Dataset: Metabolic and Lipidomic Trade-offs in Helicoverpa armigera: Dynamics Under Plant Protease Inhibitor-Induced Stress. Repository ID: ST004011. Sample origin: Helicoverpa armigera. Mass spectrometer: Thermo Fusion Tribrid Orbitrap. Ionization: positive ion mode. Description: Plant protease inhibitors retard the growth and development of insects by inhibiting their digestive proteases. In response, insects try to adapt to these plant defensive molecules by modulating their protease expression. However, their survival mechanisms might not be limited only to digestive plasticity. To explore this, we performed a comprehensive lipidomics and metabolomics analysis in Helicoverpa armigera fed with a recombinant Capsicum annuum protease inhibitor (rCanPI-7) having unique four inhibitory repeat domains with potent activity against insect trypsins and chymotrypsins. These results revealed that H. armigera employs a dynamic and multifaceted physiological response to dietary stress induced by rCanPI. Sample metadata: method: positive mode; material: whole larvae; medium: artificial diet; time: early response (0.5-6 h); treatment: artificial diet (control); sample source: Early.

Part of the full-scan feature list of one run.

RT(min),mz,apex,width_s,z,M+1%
0.93,463.254,4.6e5,11,1,25
0.93,355.243,3.9e5,11,1,20
0.93,315.251,3.2e5,13,1,15
0.93,536.293,3.0e5,13,1,24
0.93,401.298,2.9e5,9,1,28
0.93,441.128,2.6e5,11,1,26
0.93,349.196,2.2e5,13,1,16
0.93,333.261,2.0e5,11,-,-
0.93,393.165,1.6e5,20,1,25
0.93,269.113,1.3e5,7,-,-
0.93,502.241,1.0e5,7,1,41
0.93,253.139,1.0e5,11,-,-
0.93,347.160,9.2e4,11,-,-
0.93,288.251,8.4e4,11,-,-
0.93,492.314,8.0e4,11,-,-
0.93,467.201,7.7e4,13,-,-
0.93,277.189,7.2e4,7,-,-
0.93,538.310,7.2e4,16,-,-
0.93,941.505,7.0e4,11,-,-
0.93,325.175,6.7e4,22,-,-
0.93,266.150,6.7e4,9,-,-
0.93,534.278,6.6e4,13,-,-
0.93,283.116,6.4e4,16,-,-
0.93,281.170,6.1e4,11,-,-
0.93,379.257,6.1e4,11,-,-
0.93,376.303,6.0e4,9,-,-
0.93,321.204,5.8e4,29,-,-
0.93,518.272,5.8e4,7,-,-
0.93,263.090,5.7e4,7,-,-
0.93,402.283,5.6e4,18,-,-
0.93,285.204,5.5e4,14,-,-
0.93,516.329,5.5e4,7,-,-
0.93,279.155,5.4e4,20,-,-
0.93,485.236,5.4e4,9,-,-
0.93,508.300,5.3e4,11,-,-
0.93,327.155,5.1e4,16,-,-
0.93,446.273,4.8e4,14,-,-
0.93,385.160,4.7e4,18,-,-
0.93,397.233,4.7e4,11,-,-
0.93,375.209,4.6e4,16,-,-
0.93,306.204,4.6e4,11,-,-
0.93,439.254,4.5e4,7,-,-
0.93,301.210,4.5e4,9,-,-
0.93,423.233,4.5e4,18,-,-
0.93,265.178,4.4e4,25,-,-
0.93,876.518,4.1e4,7,-,-
0.93,786.597,3.9e4,54,-,-
0.93,501.210,3.8e4,9,-,-
0.93,253.178,3.8e4,14,-,-
0.93,353.170,3.8e4,11,-,-
0.93,386.288,3.7e4,11,-,-
0.93,421.196,3.7e4,14,-,-
0.96,475.277,7.4e5,9,-,-
0.96,372.241,6.6e5,9,1,28
0.96,409.160,3.7e5,11,1,18
0.96,267.121,2.9e5,9,-,-
0.96,431.215,2.5e5,9,1,24
0.96,369.167,2.4e5,11,1,27
0.96,281.100,2.2e5,9,-,-
0.96,260.257,2.0e5,9,-,-
0.96,294.213,1.6e5,23,-,-
0.96,515.259,1.4e5,13,-,-
0.96,811.304,1.3e5,7,-,-
0.96,433.239,1.3e5,18,-,-
0.96,255.147,1.2e5,9,-,-
0.96,782.565,1.1e5,78,1,52
0.96,494.329,8.9e4,11,-,-
0.96,477.303,8.8e4,13,-,-
0.96,542.283,8.7e4,9,-,-
0.96,418.220,8.2e4,9,-,-
0.96,412.303,6.9e4,16,-,-
0.96,499.285,6.4e4,13,-,-
0.96,338.267,5.8e4,22,-,-
0.96,257.188,4.4e4,23,-,-
0.96,449.227,4.4e4,13,-,-
0.96,320.256,4.3e4,18,-,-
0.96,272.257,4.2e4,7,-,-
0.99,572.271,7.4e5,9,1,29
0.99,331.246,2.2e5,13,1,25
0.99,502.288,2.1e5,11,-,-
0.99,394.233,2.1e5,11,1,21
0.99,258.277,9.3e4,7,-,-
1.02,574.287,9.9e5,9,1,28
1.02,558.313,7.4e5,9,1,29
1.02,556.298,6.1e5,11,1,28
1.02,379.186,5.5e5,16,1,20
1.02,476.274,4.4e5,13,1,27
1.02,351.251,4.3e5,13,1,22
1.02,492.269,4.1e5,13,1,25
1.02,318.189,2.6e5,13,1,15
1.02,349.175,2.4e5,31,1,22
1.02,348.308,2.4e5,9,-,-
1.02,369.261,2.3e5,20,1,26
1.02,556.357,2.3e5,9,-,-
1.02,445.324,2.2e5,13,1,28
1.02,414.213,2.0e5,9,-,-
1.02,346.257,1.7e5,23,1,22
1.02,460.360,1.7e5,9,-,-
1.02,370.329,9.6e4,11,-,-
1.02,396.248,9.3e4,14,-,-
